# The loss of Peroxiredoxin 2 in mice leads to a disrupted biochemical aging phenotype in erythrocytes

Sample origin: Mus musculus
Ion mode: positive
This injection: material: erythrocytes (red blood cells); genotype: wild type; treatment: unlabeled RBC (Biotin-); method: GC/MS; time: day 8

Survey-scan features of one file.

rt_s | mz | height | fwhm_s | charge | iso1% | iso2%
527 | 216.0 | 9.7e4 | 2 | - | - | -
527 | 161.9 | 7.7e4 | 1 | - | - | -
527 | 217.3 | 6.9e4 | 1 | - | - | -
527 | 244.3 | 6.6e4 | 1 | - | - | -
528 | 216.5 | 1.6e5 | 1 | - | - | -
528 | 100.1 | 1.4e5 | 1 | - | - | -
528 | 204.4 | 1.3e5 | 1 | - | - | -
528 | 243.3 | 9.2e4 | 1 | - | - | -
528 | 188.2 | 6.8e4 | 1 | - | - | -
528 | 117.2 | 6.8e4 | 1 | - | - | -
528 | 86.3 | 6.6e4 | 1 | - | - | -
528 | 116.2 | 6.3e4 | 1 | - | - | -
528 | 115.1 | 1.4e5 | 1 | - | - | -
529 | 59.2 | 1.0e5 | 3 | - | - | -
529 | 145.4 | 1.5e5 | 1 | - | - | -
529 | 229.1 | 1.2e5 | 1 | - | - | -
529 | 274.3 | 1.1e5 | 1 | 1 | 12 | 23
529 | 155.3 | 9.1e4 | 2 | - | - | -
529 | 83.3 | 7.7e4 | 1 | - | - | -
529 | 320.3 | 7.7e4 | 1 | - | - | -
529 | 99.2 | 7.5e4 | 1 | - | - | -
529 | 154.0 | 7.0e4 | 2 | - | - | -
529 | 134.0 | 6.7e4 | 1 | - | - | -
529 | 202.4 | 6.6e4 | 2 | - | - | -
529 | 133.1 | 2.6e5 | 1 | - | - | -
529 | 127.5 | 2.3e5 | 2 | - | - | -
529 | 348.2 | 2.2e5 | 2 | 1 | 35 | 21
529 | 204.3 | 1.9e5 | 1 | - | - | -
529 | 158.1 | 1.8e5 | 1 | - | - | -
529 | 59.0 | 1.7e5 | 3 | - | - | -
529 | 146.1 | 1.7e5 | 1 | - | - | -
529 | 130.1 | 1.7e5 | 1 | - | - | -
529 | 157.1 | 1.6e5 | 1 | - | - | -
529 | 131.1 | 1.4e5 | 1 | - | - | -
529 | 55.1 | 1.3e5 | 1 | - | - | -
529 | 113.1 | 1.2e5 | 1 | - | - | -
529 | 115.0 | 1.1e5 | 1 | - | - | -
529 | 114.0 | 1.1e5 | 1 | - | - | -
529 | 58.1 | 1.1e5 | 1 | - | - | -
529 | 132.1 | 9.7e4 | 1 | - | - | -
529 | 219.2 | 9.2e4 | 1 | - | - | -
529 | 205.2 | 8.6e4 | 2 | - | - | -
529 | 101.0 | 8.2e4 | 1 | - | - | -
529 | 203.2 | 7.6e4 | 1 | - | - | -
529 | 283.2 | 7.5e4 | 1 | - | - | -
529 | 117.0 | 6.6e4 | 2 | - | - | -
529 | 242.6 | 6.5e4 | 2 | - | - | -
530 | 244.3 | 2.1e5 | 2 | - | - | -
530 | 204.1 | 1.7e5 | 2 | - | - | -
530 | 71.3 | 1.6e5 | 1 | - | - | -
530 | 281.1 | 1.1e5 | 3 | - | - | -
530 | 140.2 | 1.1e5 | 1 | - | - | -
530 | 258.2 | 1.0e5 | 1 | - | - | -
530 | 57.1 | 6.9e4 | 1 | - | - | -
530 | 221.2 | 8.4e4 | 3 | - | - | -
530 | 144.5 | 7.4e4 | 2 | - | - | -
530 | 267.2 | 7.1e4 | 1 | - | - | -
531 | 257.3 | 2.1e5 | 1 | - | - | -
531 | 258.3 | 8.4e4 | 1 | - | - | -
532 | 241.1 | 1.1e5 | 1 | - | - | -
532 | 77.3 | 7.5e4 | 2 | - | - | -
532 | 188.1 | 2.0e5 | 1 | - | - | -
532 | 216.3 | 6.5e4 | 2 | - | - | -
532 | 206.0 | 6.4e4 | 2 | - | - | -
532 | 66.1 | 7.1e4 | 1 | - | - | -
533 | 76.0 | 7.0e4 | 2 | - | - | -
533 | 96.3 | 6.8e4 | 2 | - | - | -
534 | 218.3 | 9.6e4 | 2 | - | - | -
534 | 192.2 | 7.1e4 | 2 | - | - | -
534 | 174.2 | 7.7e4 | 1 | - | - | -
534 | 190.9 | 7.4e4 | 2 | - | - | -
534 | 221.2 | 6.8e4 | 2 | 1 | 24 | -
535 | 72.4 | 1.1e5 | 2 | - | - | -
535 | 208.1 | 1.8e5 | 2 | - | - | -
536 | 206.3 | 8.8e4 | 4 | - | - | -
537 | 281.1 | 1.6e5 | 3 | - | - | -
537 | 146.6 | 9.9e4 | 2 | - | - | -
538 | 299.1 | 6.3e4 | 1 | - | - | -
539 | 72.6 | 1.4e5 | 2 | - | - | -
539 | 69.0 | 7.2e4 | 1 | - | - | -
539 | 148.0 | 1.1e5 | 5 | - | - | -
539 | 96.0 | 1.1e5 | 1 | - | - | -
539 | 149.2 | 6.3e4 | 3 | - | - | -
541 | 191.1 | 7.5e4 | 2 | - | - | -
542 | 132.9 | 1.2e5 | 3 | - | - | -
542 | 206.5 | 1.0e5 | 3 | - | - | -
542 | 146.6 | 1.6e5 | 3 | - | - | -
543 | 145.8 | 6.2e4 | 2 | - | - | -
544 | 72.5 | 9.9e4 | 3 | - | - | -
544 | 99.8 | 7.6e4 | 2 | - | - | -
544 | 117.1 | 1.1e5 | 1 | - | - | -
544 | 257.2 | 6.9e4 | 1 | 1 | 15 | -
545 | 284.7 | 6.3e4 | 1 | - | - | -
545 | 299.1 | 2.6e5 | 1 | 1 | 31 | 21
545 | 206.1 | 7.7e4 | 3 | - | - | -
545 | 66.2 | 7.6e4 | 2 | - | - | -
545 | 283.2 | 7.5e4 | 1 | - | - | -
545 | 191.1 | 8.8e4 | 2 | - | - | -
545 | 148.1 | 6.3e4 | 4 | - | - | -
545 | 193.1 | 6.3e4 | 2 | - | - | -
545 | 209.1 | 8.6e4 | 3 | - | - | -
546 | 450.7 | 8.0e4 | 2 | - | - | -
547 | 65.9 | 6.5e4 | 2 | - | - | -
547 | 96.0 | 9.3e4 | 1 | - | - | -
548 | 281.1 | 1.2e5 | 2 | - | - | -
549 | 149.1 | 7.7e4 | 1 | - | - | -
549 | 281.3 | 6.7e4 | 4 | - | - | -
549 | 132.1 | 1.2e5 | 2 | - | - | -
549 | 100.3 | 6.4e4 | 1 | - | - | -
550 | 116.1 | 2.2e5 | 1 | - | - | -
550 | 231.2 | 1.6e5 | 2 | - | - | -
550 | 133.1 | 9.6e4 | 4 | - | - | -
550 | 131.2 | 8.0e4 | 2 | - | - | -
550 | 188.2 | 1.0e5 | 2 | - | - | -
550 | 72.4 | 1.5e5 | 3 | - | - | -
550 | 146.2 | 7.0e4 | 2 | - | - | -
552 | 148.1 | 1.0e5 | 1 | - | - | -
552 | 299.2 | 7.8e4 | 1 | - | - | -
552 | 206.4 | 1.3e5 | 4 | - | - | -
553 | 521.3 | 6.8e4 | 1 | - | - | -
554 | 96.3 | 6.6e4 | 1 | - | - | -
555 | 299.2 | 8.4e4 | 1 | - | - | -
557 | 281.2 | 8.7e4 | 3 | - | - | -
558 | 90.3 | 2.8e5 | 2 | - | - | -
558 | 57.1 | 2.6e5 | 1 | - | - | -
558 | 55.1 | 2.0e5 | 1 | - | - | -
558 | 65.0 | 1.9e5 | 1 | - | - | -
558 | 133.2 | 1.5e5 | 2 | - | - | -
558 | 69.1 | 1.2e5 | 1 | - | - | -
558 | 79.1 | 1.2e5 | 2 | - | - | -
558 | 103.0 | 1.0e5 | 1 | - | - | -
558 | 134.4 | 8.5e4 | 2 | - | - | -
558 | 216.6 | 8.2e4 | 1 | - | - | -
558 | 115.0 | 8.1e4 | 1 | - | - | -
558 | 117.1 | 6.6e4 | 2 | - | - | -
558 | 105.1 | 3.0e5 | 1 | - | - | -
558 | 77.2 | 2.3e5 | 2 | - | - | -
558 | 71.1 | 2.2e5 | 1 | - | - | -
558 | 104.0 | 1.6e5 | 2 | - | - | -
558 | 78.0 | 1.6e5 | 1 | - | - | -
558 | 89.8 | 1.4e5 | 1 | - | - | -
558 | 119.1 | 1.2e5 | 2 | - | - | -
558 | 106.1 | 8.7e4 | 1 | - | - | -
558 | 56.2 | 8.7e4 | 1 | - | - | -
558 | 70.2 | 8.3e4 | 1 | - | - | -
558 | 76.5 | 1.0e5 | 2 | - | - | -
558 | 134.1 | 6.9e4 | 1 | - | - | -
559 | 146.5 | 9.7e4 | 2 | - | - | -
560 | 206.3 | 1.6e5 | 2 | - | - | -
561 | 119.0 | 1.1e5 | 1 | - | - | -
561 | 236.2 | 6.3e4 | 1 | - | - | -
561 | 261.2 | 3.0e5 | 1 | 1 | 27 | -
561 | 72.0 | 3.0e5 | 2 | - | - | -
561 | 276.2 | 2.9e5 | 1 | - | - | -
561 | 145.2 | 2.2e5 | 1 | - | - | -
561 | 105.1 | 1.6e5 | 1 | - | - | -
561 | 291.5 | 1.5e5 | 1 | - | - | -
561 | 189.3 | 1.5e5 | 1 | - | - | -
561 | 191.2 | 1.4e5 | 1 | - | - | -
561 | 275.3 | 1.2e5 | 1 | - | - | -
561 | 163.0 | 1.1e5 | 1 | 1 | 20 | -
561 | 290.7 | 1.1e5 | 1 | - | - | -
561 | 148.2 | 1.1e5 | 1 | - | - | -
561 | 133.1 | 1.1e5 | 2 | - | - | -
561 | 149.2 | 9.8e4 | 3 | - | - | -
561 | 161.2 | 9.8e4 | 1 | - | - | -
561 | 219.3 | 9.6e4 | 1 | - | - | -
561 | 116.3 | 9.6e4 | 1 | - | - | -
561 | 220.3 | 7.3e4 | 2 | - | - | -
561 | 94.2 | 7.2e4 | 2 | - | - | -
561 | 177.3 | 7.2e4 | 1 | - | - | -
561 | 143.2 | 7.2e4 | 1 | - | - | -
561 | 192.3 | 6.4e4 | 1 | - | - | -
561 | 67.1 | 6.3e4 | 1 | - | - | -
561 | 165.1 | 2.3e5 | 1 | - | - | -
561 | 55.2 | 1.6e5 | 1 | - | - | -
561 | 203.2 | 1.5e5 | 1 | - | - | -
561 | 205.2 | 1.5e5 | 1 | - | - | -
561 | 128.0 | 1.3e5 | 1 | - | - | -
561 | 131.0 | 1.3e5 | 1 | - | - | -
561 | 129.0 | 1.2e5 | 1 | - | - | -
561 | 141.0 | 1.0e5 | 1 | - | - | -
561 | 179.3 | 8.5e4 | 1 | - | - | -
561 | 53.1 | 8.4e4 | 1 | - | - | -
561 | 187.1 | 8.0e4 | 1 | - | - | -
561 | 93.1 | 7.6e4 | 1 | - | - | -
561 | 121.0 | 7.3e4 | 1 | - | - | -
561 | 126.9 | 6.6e4 | 1 | - | - | -
561 | 282.2 | 6.3e4 | 2 | - | - | -
561 | 91.1 | 1.1e5 | 2 | - | - | -
561 | 71.3 | 1.1e5 | 2 | - | - | -
561 | 190.9 | 7.8e4 | 3 | - | - | -
561 | 61.2 | 6.7e4 | 1 | - | - | -
561 | 115.2 | 6.6e4 | 2 | - | - | -
563 | 281.2 | 1.0e5 | 2 | - | - | -
564 | 74.7 | 1.2e5 | 2 | - | - | -
564 | 319.2 | 6.5e4 | 1 | 1 | 27 | -
564 | 189.2 | 6.4e4 | 1 | - | - | -
565 | 230.2 | 2.1e5 | 1 | - | - | -
565 | 102.1 | 1.7e5 | 1 | - | - | -
565 | 362.2 | 1.2e5 | 2 | - | - | -
565 | 132.9 | 1.1e5 | 2 | - | - | -
565 | 191.0 | 1.0e5 | 2 | - | - | -
565 | 59.1 | 9.7e4 | 2 | - | - | -
565 | 218.2 | 9.4e4 | 1 | - | - | -
565 | 258.2 | 7.5e4 | 1 | - | - | -
565 | 113.7 | 6.9e4 | 1 | - | - | -
565 | 131.2 | 6.8e4 | 1 | - | - | -
565 | 129.1 | 6.3e4 | 3 | - | - | -
565 | 128.1 | 1.9e5 | 1 | - | - | -
565 | 74.1 | 1.9e5 | 1 | - | - | -
565 | 83.3 | 1.2e5 | 2 | - | - | -
565 | 100.1 | 9.5e4 | 1 | - | - | -
565 | 130.2 | 7.9e4 | 1 | - | - | -
565 | 257.3 | 7.5e4 | 1 | - | - | -
565 | 58.2 | 7.4e4 | 2 | - | - | -
565 | 148.3 | 6.8e4 | 2 | - | - | -
565 | 363.5 | 6.4e4 | 1 | - | - | -
565 | 72.2 | 1.7e5 | 2 | - | - | -
565 | 155.2 | 1.5e5 | 1 | - | - | -
568 | 260.2 | 2.2e5 | 1 | - | - | -
568 | 128.2 | 1.7e5 | 1 | - | - | -
568 | 217.1 | 1.5e5 | 2 | - | - | -
568 | 55.1 | 9.6e4 | 1 | - | - | -
568 | 72.2 | 1.3e5 | 1 | - | - | -
568 | 129.2 | 1.0e5 | 1 | - | - | -
569 | 133.2 | 6.9e4 | 5 | - | - | -
569 | 72.5 | 1.2e5 | 2 | - | - | -
570 | 129.2 | 1.1e5 | 1 | - | - | -
570 | 146.7 | 1.8e5 | 2 | - | - | -
570 | 128.4 | 6.6e4 | 1 | - | - | -
570 | 299.2 | 9.4e4 | 2 | - | - | -
570 | 209.1 | 1.0e5 | 2 | - | - | -
570 | 191.1 | 9.3e4 | 1 | - | - | -
571 | 146.2 | 6.3e4 | 2 | - | - | -
572 | 96.1 | 8.1e4 | 3 | - | - | -
573 | 221.0 | 8.5e4 | 1 | - | - | -
573 | 133.0 | 3.0e5 | 2 | 1 | 14 | 14
573 | 319.2 | 2.5e5 | 2 | 1 | 28 | 16
573 | 132.1 | 1.8e5 | 2 | - | - | -
573 | 345.2 | 1.7e5 | 1 | - | - | -
573 | 145.3 | 1.6e5 | 2 | - | - | -
573 | 230.1 | 1.5e5 | 1 | 1 | 20 | -
573 | 224.8 | 1.4e5 | 2 | - | - | -
573 | 304.2 | 1.3e5 | 1 | - | - | -
573 | 212.2 | 1.2e5 | 1 | - | - | -
573 | 117.0 | 1.0e5 | 1 | 1 | 13 | -
573 | 260.1 | 1.0e5 | 1 | - | - | -
573 | 346.2 | 9.0e4 | 1 | 1 | 17 | 25
573 | 315.3 | 8.3e4 | 2 | - | - | -
573 | 190.2 | 8.2e4 | 2 | - | - | -
573 | 255.3 | 7.3e4 | 1 | - | - | -
573 | 58.1 | 7.1e4 | 2 | - | - | -
573 | 53.8 | 6.6e4 | 1 | - | - | -
573 | 302.1 | 6.6e4 | 1 | - | - | -
573 | 55.1 | 6.5e4 | 2 | - | - | -
573 | 186.6 | 6.2e4 | 2 | - | - | -
574 | 211.2 | 3.1e5 | 1 | - | - | -
574 | 146.1 | 2.8e5 | 1 | - | - | -
574 | 218.1 | 2.5e5 | 1 | - | - | -
574 | 139.2 | 2.3e5 | 1 | - | - | -
574 | 225.5 | 2.1e5 | 1 | - | - | -
574 | 200.2 | 1.9e5 | 1 | - | - | -
574 | 100.0 | 1.9e5 | 2 | - | - | -
574 | 129.1 | 1.7e5 | 1 | - | - | -
574 | 301.3 | 1.6e5 | 1 | - | - | -
574 | 344.2 | 1.5e5 | 2 | - | - | -
574 | 59.2 | 1.4e5 | 2 | - | - | -
574 | 189.2 | 1.3e5 | 1 | - | - | -
574 | 316.3 | 1.3e5 | 1 | - | - | -
574 | 201.2 | 1.3e5 | 2 | - | - | -
574 | 215.4 | 1.2e5 | 2 | - | - | -
574 | 214.2 | 1.2e5 | 1 | - | - | -
574 | 115.1 | 1.2e5 | 1 | - | - | -
574 | 329.2 | 1.1e5 | 2 | 1 | 34 | -
574 | 130.1 | 1.1e5 | 1 | - | - | -
574 | 114.1 | 9.9e4 | 1 | - | - | -
574 | 112.2 | 8.8e4 | 2 | - | - | -
574 | 224.3 | 8.7e4 | 1 | - | - | -
574 | 172.1 | 8.5e4 | 1 | 1 | 22 | -
574 | 288.2 | 7.5e4 | 2 | - | - | -
574 | 187.4 | 6.6e4 | 1 | - | - | -
574 | 140.3 | 6.3e4 | 1 | - | - | -
574 | 138.8 | 1.8e5 | 2 | - | - | -
574 | 206.3 | 1.2e5 | 3 | - | - | -
574 | 113.4 | 7.4e4 | 2 | - | - | -
574 | 153.1 | 6.2e4 | 1 | - | - | -
575 | 98.1 | 1.9e5 | 1 | - | - | -
576 | 191.1 | 9.2e4 | 1 | - | - | -
576 | 209.2 | 1.0e5 | 3 | 1 | 17 | -
576 | 205.5 | 7.3e4 | 3 | - | - | -
577 | 206.2 | 8.4e4 | 2 | - | - | -
577 | 157.2 | 6.8e4 | 2 | - | - | -
578 | 72.4 | 2.5e5 | 2 | - | - | -
578 | 218.2 | 2.3e5 | 1 | - | - | -
578 | 133.1 | 1.4e5 | 2 | - | - | -
578 | 281.2 | 1.2e5 | 2 | - | - | -
578 | 191.1 | 1.2e5 | 1 | - | - | -
578 | 72.0 | 8.9e4 | 3 | - | - | -
578 | 219.2 | 7.9e4 | 1 | - | - | -
578 | 230.2 | 6.8e4 | 1 | 1 | 27 | -
578 | 306.3 | 6.4e4 | 2 | - | - | -
578 | 74.2 | 1.5e5 | 2 | - | - | -
578 | 103.1 | 1.2e5 | 2 | - | - | -
578 | 117.0 | 1.0e5 | 1 | - | - | -
578 | 128.4 | 8.7e4 | 2 | - | - | -
578 | 149.1 | 6.8e4 | 2 | - | - | -
578 | 95.9 | 6.2e4 | 1 | - | - | -
579 | 206.5 | 1.2e5 | 1 | - | - | -
579 | 146.2 | 1.2e5 | 3 | - | - | -
579 | 69.1 | 7.9e4 | 2 | - | - | -
579 | 154.1 | 7.1e4 | 2 | - | - | -
581 | 191.0 | 7.0e4 | 3 | - | - | -
581 | 208.1 | 1.8e5 | 2 | - | - | -
583 | 286.2 | 2.6e5 | 1 | 1 | 27 | 11
583 | 257.3 | 1.5e5 | 1 | - | - | -
583 | 78.7 | 1.0e5 | 2 | - | - | -
583 | 242.2 | 8.6e4 | 2 | - | - | -
583 | 142.1 | 8.4e4 | 2 | - | - | -
583 | 230.2 | 7.6e4 | 1 | 1 | 26 | -
583 | 265.9 | 7.1e4 | 2 | - | - | -
583 | 102.3 | 6.9e4 | 1 | - | - | -
583 | 84.1 | 2.7e5 | 1 | - | - | -
583 | 159.2 | 2.7e5 | 1 | - | - | -
583 | 268.9 | 2.6e5 | 2 | - | - | -
583 | 144.1 | 2.6e5 | 1 | - | - | -
583 | 185.2 | 2.6e5 | 2 | 1 | 21 | -
583 | 111.1 | 2.4e5 | 1 | - | - | -
583 | 105.1 | 2.4e5 | 1 | 1 | 11 | -
583 | 89.1 | 2.2e5 | 1 | - | - | -
583 | 187.2 | 2.1e5 | 1 | - | - | -
583 | 85.1 | 2.0e5 | 1 | - | - | -
583 | 171.2 | 1.9e5 | 2 | - | - | -
583 | 267.3 | 1.8e5 | 2 | - | - | -
583 | 127.0 | 1.8e5 | 1 | - | - | -
583 | 53.1 | 1.7e5 | 1 | - | - | -
583 | 68.1 | 1.7e5 | 2 | - | - | -
583 | 241.2 | 1.7e5 | 1 | - | - | -
583 | 79.1 | 1.5e5 | 1 | - | - | -
583 | 96.1 | 1.4e5 | 2 | - | - | -
583 | 82.1 | 1.4e5 | 1 | - | - | -
583 | 153.1 | 1.4e5 | 1 | 1 | 13 | -
583 | 244.3 | 1.3e5 | 1 | - | - | -
583 | 86.2 | 1.3e5 | 2 | - | - | -
583 | 158.4 | 1.1e5 | 1 | - | - | -
583 | 112.1 | 1.1e5 | 2 | - | - | -
583 | 109.3 | 1.0e5 | 2 | - | - | -
583 | 215.2 | 1.0e5 | 1 | - | - | -
583 | 141.3 | 9.9e4 | 1 | - | - | -
583 | 66.5 | 9.6e4 | 2 | - | - | -
583 | 126.0 | 9.4e4 | 1 | - | - | -
583 | 285.3 | 8.5e4 | 1 | - | - | -
583 | 173.3 | 8.5e4 | 1 | 1 | 22 | -
583 | 156.2 | 8.4e4 | 1 | - | - | -
583 | 213.2 | 8.4e4 | 1 | - | - | -
583 | 113.2 | 8.2e4 | 1 | - | - | -
583 | 107.0 | 7.6e4 | 1 | - | - | -
583 | 184.2 | 6.8e4 | 1 | - | - | -
583 | 140.3 | 6.6e4 | 2 | - | - | -
583 | 167.2 | 6.6e4 | 1 | - | - | -
583 | 160.2 | 6.5e4 | 1 | - | - | -
583 | 99.1 | 2.6e5 | 1 | - | - | -
583 | 60.3 | 2.2e5 | 1 | - | - | -
583 | 199.2 | 1.6e5 | 1 | 1 | 13 | -
583 | 266.8 | 1.5e5 | 1 | - | - | -
583 | 90.0 | 1.4e5 | 1 | - | - | -
583 | 87.0 | 1.2e5 | 2 | - | - | -
583 | 100.7 | 1.1e5 | 2 | - | - | -
583 | 157.2 | 1.0e5 | 2 | - | - | -
583 | 114.0 | 9.8e4 | 2 | - | - | -
583 | 88.1 | 9.7e4 | 1 | - | - | -
583 | 93.1 | 9.0e4 | 1 | - | - | -
583 | 188.2 | 8.6e4 | 2 | - | - | -
583 | 91.1 | 7.9e4 | 1 | - | - | -
583 | 172.3 | 7.8e4 | 2 | - | - | -
583 | 125.1 | 7.5e4 | 2 | - | - | -
583 | 104.3 | 7.5e4 | 2 | - | - | -
583 | 198.4 | 6.6e4 | 2 | - | - | -
583 | 100.0 | 6.6e4 | 3 | - | - | -
583 | 268.1 | 1.1e5 | 2 | - | - | -
583 | 94.4 | 8.4e4 | 1 | - | - | -
584 | 282.3 | 7.8e4 | 2 | - | - | -
584 | 149.1 | 9.8e4 | 2 | - | - | -
584 | 315.2 | 2.3e5 | 1 | - | - | -
584 | 148.2 | 1.2e5 | 4 | - | - | -
584 | 256.1 | 1.0e5 | 1 | - | - | -
584 | 218.3 | 1.0e5 | 1 | - | - | -
584 | 370.3 | 1.0e5 | 1 | 1 | 25 | -
584 | 341.2 | 8.6e4 | 2 | - | - | -
584 | 316.2 | 8.5e4 | 2 | - | - | -
584 | 225.1 | 8.0e4 | 3 | - | - | -
584 | 296.5 | 6.5e4 | 1 | - | - | -
584 | 302.1 | 6.4e4 | 1 | - | - | -
584 | 203.1 | 6.3e4 | 1 | - | - | -
584 | 387.1 | 2.0e5 | 1 | - | - | -
584 | 211.2 | 1.8e5 | 1 | - | - | -
584 | 103.1 | 1.5e5 | 2 | - | - | -
584 | 101.1 | 1.3e5 | 1 | - | - | -
584 | 205.2 | 1.3e5 | 1 | - | - | -
584 | 297.2 | 1.1e5 | 1 | - | - | -
